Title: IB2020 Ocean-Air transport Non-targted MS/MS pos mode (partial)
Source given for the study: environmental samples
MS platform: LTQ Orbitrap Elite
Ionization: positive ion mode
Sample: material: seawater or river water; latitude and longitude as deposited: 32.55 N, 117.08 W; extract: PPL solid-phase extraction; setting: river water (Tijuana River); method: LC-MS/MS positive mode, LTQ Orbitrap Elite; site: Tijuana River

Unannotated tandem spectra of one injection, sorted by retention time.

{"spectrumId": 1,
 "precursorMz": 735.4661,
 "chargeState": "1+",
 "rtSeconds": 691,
 "m_z": [95.9988, 184.0725, 398.9222, 422.8037, 463.5382, 481.7323, 483.1204, 511.8970, 597.1187, 703.4272],
 "h": [36, 62, 38, 38, 34, 48, 37, 39, 35, 100]}

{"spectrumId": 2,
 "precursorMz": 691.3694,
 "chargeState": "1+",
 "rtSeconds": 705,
 "m_z": [73.0894, 115.0865, 309.2782, 311.2939, 392.3159, 395.1853, 409.3389, 411.3599, 571.4142, 572.4123],
 "h": [5, 16, 100, 9, 10, 5, 7, 7, 30, 10]}

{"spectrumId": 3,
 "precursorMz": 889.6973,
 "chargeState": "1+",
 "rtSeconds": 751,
 "m_z": [253.0451, 255.2312, 257.3038, 283.2625, 309.2790, 527.7605, 610.2717, 769.7271, 816.4551, 889.6954],
 "h": [1, 1, 2, 11, 4, 1, 1, 1, 1, 100]}

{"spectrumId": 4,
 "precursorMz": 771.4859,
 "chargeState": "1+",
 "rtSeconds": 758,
 "m_z": [195.0026, 566.2870, 567.2941, 568.2976],
 "h": [7, 34, 100, 29]}

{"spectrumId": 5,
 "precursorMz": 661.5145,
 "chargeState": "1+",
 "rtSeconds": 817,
 "m_z": [84.0791, 309.2784, 419.2871, 420.2903, 661.5111],
 "h": [4, 5, 61, 15, 100]}

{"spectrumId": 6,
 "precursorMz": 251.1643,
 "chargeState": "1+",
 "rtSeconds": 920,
 "m_z": [177.0902, 177.1268, 191.1061, 191.1427, 195.1010, 205.1212, 205.1579, 219.1374, 233.1153, 233.1524],
 "h": [43, 66, 62, 62, 100, 61, 45, 77, 64, 93]}
